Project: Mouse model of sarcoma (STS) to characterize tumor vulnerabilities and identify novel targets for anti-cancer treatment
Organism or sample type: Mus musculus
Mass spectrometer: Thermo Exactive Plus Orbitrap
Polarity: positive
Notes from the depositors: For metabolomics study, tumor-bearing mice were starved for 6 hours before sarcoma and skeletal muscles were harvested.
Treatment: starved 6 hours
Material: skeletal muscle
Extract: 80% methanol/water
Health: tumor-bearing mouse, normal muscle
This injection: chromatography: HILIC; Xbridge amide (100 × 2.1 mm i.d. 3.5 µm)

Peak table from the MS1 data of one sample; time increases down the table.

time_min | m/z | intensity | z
10.60 | 250.094 | 3.7e4 | -
10.60 | 231.070 | 3.4e4 | -
10.60 | 311.036 | 3.4e4 | -
10.60 | 171.053 | 2.9e4 | -
10.60 | 223.025 | 2.7e4 | -
10.60 | 210.109 | 2.6e4 | -
10.60 | 82.065 | 2.4e4 | -
10.60 | 131.083 | 2.4e4 | -
10.60 | 101.107 | 2.1e4 | -
10.63 | 170.093 | 5.1e5 | 1
10.63 | 191.077 | 2.8e5 | 1
10.63 | 193.132 | 2.0e5 | 2
10.63 | 252.163 | 1.7e5 | 2
10.63 | 184.074 | 1.4e5 | 1
10.63 | 144.982 | 1.3e5 | -
10.63 | 190.157 | 8.0e4 | -
10.63 | 245.081 | 7.3e4 | -
10.63 | 174.088 | 5.9e4 | -
10.63 | 359.164 | 4.9e4 | -
10.63 | 204.123 | 4.6e4 | -
10.63 | 112.076 | 4.1e4 | -
10.63 | 225.053 | 3.8e4 | -
10.63 | 163.108 | 2.9e4 | -
10.63 | 144.139 | 2.7e4 | -
10.63 | 121.966 | 2.6e4 | -
10.63 | 103.956 | 2.5e4 | -
10.63 | 503.320 | 2.2e4 | -
10.63 | 211.142 | 2.1e4 | -
10.63 | 123.582 | 2.1e4 | -
10.65 | 244.141 | 5.1e4 | -
10.65 | 198.089 | 2.9e4 | -
10.65 | 279.687 | 2.5e4 | -
10.67 | 300.690 | 1.8e5 | 2
10.67 | 175.109 | 7.6e4 | -
10.69 | 325.161 | 4.4e5 | 1
10.69 | 130.098 | 3.2e5 | 1
10.69 | 347.229 | 1.9e5 | 1
10.69 | 213.075 | 1.2e5 | -
10.69 | 292.198 | 5.0e4 | -
10.69 | 235.057 | 4.0e4 | -
10.69 | 229.104 | 3.9e4 | -
10.69 | 133.074 | 3.8e4 | -
10.69 | 347.143 | 3.7e4 | -
10.69 | 191.164 | 2.7e4 | -
10.69 | 118.090 | 2.7e4 | -
10.69 | 158.621 | 2.2e4 | -
10.69 | 243.678 | 2.0e4 | -
10.72 | 124.025 | 4.4e5 | -
10.72 | 176.117 | 4.4e5 | 1
10.72 | 128.071 | 4.2e5 | -
10.72 | 158.093 | 3.5e5 | 1
10.72 | 197.101 | 2.8e5 | -
10.72 | 136.062 | 2.7e5 | -
10.72 | 90.055 | 7.1e4 | -
10.72 | 157.109 | 4.9e4 | -
10.72 | 165.114 | 3.7e4 | -
10.72 | 179.090 | 3.2e4 | -
10.72 | 118.082 | 3.0e4 | -
10.72 | 487.214 | 2.5e4 | -
10.72 | 132.072 | 2.0e4 | -
10.77 | 151.626 | 5.1e4 | 2
10.77 | 114.103 | 3.0e4 | -
10.77 | 371.213 | 2.2e4 | -
10.79 | 175.113 | 1.7e5 | -
10.79 | 219.083 | 8.8e4 | -
10.79 | 199.132 | 5.4e4 | -
10.79 | 132.082 | 2.0e4 | -
10.81 | 247.094 | 3.1e4 | -
10.81 | 175.104 | 2.6e4 | -
10.81 | 317.060 | 2.0e4 | -
10.84 | 188.176 | 7.6e4 | 1
10.84 | 155.974 | 4.5e4 | -
10.84 | 175.136 | 2.9e4 | -
10.84 | 118.082 | 2.8e4 | -
10.98 | 173.985 | 2.2e4 | -
11.01 | 298.188 | 1.8e5 | 1
11.24 | 206.152 | 9.3e4 | 2
11.27 | 118.082 | 3.2e4 | -
11.27 | 118.082 | 2.7e4 | -
11.34 | 124.025 | 4.6e5 | -
11.61 | 118.091 | 3.2e4 | -
11.74 | 142.134 | 9.6e4 | -
11.87 | 118.082 | 3.4e4 | -
12.08 | 124.025 | 5.4e5 | -
